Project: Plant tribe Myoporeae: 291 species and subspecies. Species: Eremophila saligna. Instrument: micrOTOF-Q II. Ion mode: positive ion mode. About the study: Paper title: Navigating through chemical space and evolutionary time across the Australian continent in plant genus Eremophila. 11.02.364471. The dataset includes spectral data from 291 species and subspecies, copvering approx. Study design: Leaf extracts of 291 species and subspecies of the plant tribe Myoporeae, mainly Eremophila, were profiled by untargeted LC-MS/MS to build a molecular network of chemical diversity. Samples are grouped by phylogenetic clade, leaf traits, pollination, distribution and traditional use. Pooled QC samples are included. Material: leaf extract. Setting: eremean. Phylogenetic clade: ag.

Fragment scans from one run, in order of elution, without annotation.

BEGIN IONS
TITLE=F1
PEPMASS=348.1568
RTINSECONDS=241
85.065 34
131.085 12
149.096 18
159.080 26
177.092 54
195.103 100
196.105 11
231.101 11
237.112 12
277.106 17
END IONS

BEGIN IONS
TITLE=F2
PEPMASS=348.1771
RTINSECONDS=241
85.065 38
131.085 13
149.095 18
159.081 25
177.091 60
195.101 100
196.106 10
231.103 10
259.096 10
277.110 11
END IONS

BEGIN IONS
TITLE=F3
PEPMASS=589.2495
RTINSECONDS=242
85.064 35
131.085 10
159.076 17
177.092 42
195.101 100
196.104 13
231.101 10
259.097 10
277.110 18
319.122 12
END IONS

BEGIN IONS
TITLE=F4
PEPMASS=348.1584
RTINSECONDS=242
85.064 36
131.086 10
149.095 13
159.081 25
177.091 54
195.102 100
196.103 14
253.107 10
259.095 9
277.106 14
END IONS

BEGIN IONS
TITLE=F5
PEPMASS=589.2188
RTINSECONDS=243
85.066 21
159.081 12
177.089 36
195.101 100
196.109 10
213.096 7
231.104 13
253.118 8
259.095 9
277.108 13
END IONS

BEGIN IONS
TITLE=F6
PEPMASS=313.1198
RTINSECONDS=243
85.065 49
95.049 54
97.029 70
105.070 25
131.086 96
133.102 35
149.096 69
159.079 86
177.092 100
195.101 30
END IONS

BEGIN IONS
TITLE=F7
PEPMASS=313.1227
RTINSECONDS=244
85.064 41
95.049 55
97.029 71
131.085 91
133.103 34
149.097 60
159.080 79
161.096 25
177.091 100
195.101 29
END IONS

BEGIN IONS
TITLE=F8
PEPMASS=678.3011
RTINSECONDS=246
195.101 13
295.121 3
313.128 100
314.131 17
330.158 10
331.149 3
348.167 70
349.169 12
END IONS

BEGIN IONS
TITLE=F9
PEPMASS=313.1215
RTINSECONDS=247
85.065 43
95.049 49
97.028 82
131.086 94
133.100 38
147.080 30
149.096 73
159.080 75
177.091 100
195.102 29
END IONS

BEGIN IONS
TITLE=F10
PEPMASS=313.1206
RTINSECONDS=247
85.066 41
95.049 54
97.028 69
131.086 97
133.101 42
147.081 29
149.096 70
159.082 71
177.091 100
195.101 29
END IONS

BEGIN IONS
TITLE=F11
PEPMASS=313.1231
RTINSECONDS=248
85.065 41
95.050 58
97.029 68
131.085 97
133.102 38
147.081 34
149.096 74
159.080 95
177.092 100
195.101 33
END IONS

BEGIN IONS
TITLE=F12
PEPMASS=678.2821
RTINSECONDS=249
195.102 14
277.105 3
313.129 100
314.134 20
315.126 3
330.156 13
348.167 65
349.169 13
350.167 3
END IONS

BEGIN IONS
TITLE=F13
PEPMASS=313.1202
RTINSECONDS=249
85.065 39
95.050 53
97.029 60
131.086 100
133.101 35
147.081 33
149.097 78
159.080 72
177.091 98
195.101 32
END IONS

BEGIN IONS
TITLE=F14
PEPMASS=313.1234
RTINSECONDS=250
85.065 41
95.050 55
97.029 66
131.086 88
133.100 32
149.096 73
159.080 85
177.091 100
185.098 25
195.101 29
END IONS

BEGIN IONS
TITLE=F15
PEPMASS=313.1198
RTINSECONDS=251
85.065 43
91.054 24
95.049 56
97.029 76
131.086 100
133.100 40
149.096 62
159.081 76
177.092 92
185.097 26
END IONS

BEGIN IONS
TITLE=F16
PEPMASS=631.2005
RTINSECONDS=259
89.038 6
135.046 7
163.039 100
164.042 24
195.106 22
196.103 6
319.076 14
347.081 28
348.072 10
378.102 6
END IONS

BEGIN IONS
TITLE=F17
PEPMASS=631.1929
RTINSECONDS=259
85.064 6
163.038 100
164.037 6
177.091 8
195.100 46
278.151 6
319.088 13
320.089 7
347.071 27
348.064 7
END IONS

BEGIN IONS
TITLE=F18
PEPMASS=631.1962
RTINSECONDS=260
85.063 5
163.040 100
164.041 19
195.102 25
196.105 6
277.107 5
313.150 7
319.074 15
347.089 14
348.075 6
END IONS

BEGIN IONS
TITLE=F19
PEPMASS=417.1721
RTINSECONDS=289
93.069 9
121.102 15
141.016 11
149.096 100
150.101 13
241.148 4
END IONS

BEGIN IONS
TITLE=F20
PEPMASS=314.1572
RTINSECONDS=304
81.034 100
97.028 30
119.086 19
121.063 20
135.081 53
147.080 37
165.091 28
187.110 23
215.107 40
233.119 35
END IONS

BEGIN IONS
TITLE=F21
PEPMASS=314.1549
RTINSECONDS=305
81.033 100
85.028 17
97.029 17
119.085 25
121.064 20
135.082 39
147.081 22
165.089 23
215.108 30
233.116 40
END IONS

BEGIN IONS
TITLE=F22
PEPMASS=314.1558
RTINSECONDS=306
81.033 100
85.028 30
91.052 16
121.063 24
135.080 44
147.081 26
173.099 18
187.110 28
215.104 42
233.118 38
END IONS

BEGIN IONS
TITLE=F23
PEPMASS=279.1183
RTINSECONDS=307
81.033 100
85.028 90
91.055 22
93.068 26
97.028 35
105.069 25
119.086 26
135.080 37
147.081 29
215.105 37
END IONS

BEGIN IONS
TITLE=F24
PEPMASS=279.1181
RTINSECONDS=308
81.034 100
85.028 86
91.055 37
93.070 47
105.069 29
119.083 43
121.064 32
131.087 31
147.082 45
215.107 33
END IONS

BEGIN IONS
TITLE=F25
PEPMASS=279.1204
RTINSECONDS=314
81.033 89
85.028 100
91.054 43
97.028 44
105.070 38
119.086 59
121.064 47
135.081 44
147.080 61
215.107 39
END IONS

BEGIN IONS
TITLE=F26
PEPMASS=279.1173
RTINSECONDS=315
81.033 100
85.028 100
91.055 33
97.028 46
119.085 49
121.064 39
135.080 50
147.081 48
187.109 36
215.105 35
END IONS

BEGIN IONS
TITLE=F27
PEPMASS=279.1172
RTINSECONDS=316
81.033 100
85.029 87
91.054 49
97.028 44
105.070 31
119.084 36
131.085 27
135.081 33
147.078 51
215.108 39
END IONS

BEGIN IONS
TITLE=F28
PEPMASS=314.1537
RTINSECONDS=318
81.033 100
85.029 18
119.087 18
135.082 52
147.083 23
165.087 17
187.112 18
197.097 14
215.107 42
233.119 39
END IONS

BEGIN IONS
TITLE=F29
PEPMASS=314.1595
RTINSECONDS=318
81.034 100
85.028 22
97.027 22
119.086 20
135.080 45
147.082 26
165.091 17
187.113 25
215.106 30
233.118 26
END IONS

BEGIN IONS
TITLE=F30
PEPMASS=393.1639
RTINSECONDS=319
85.064 25
159.080 30
177.094 47
195.102 68
214.082 27
286.144 47
304.155 100
312.123 86
313.120 45
330.132 49
END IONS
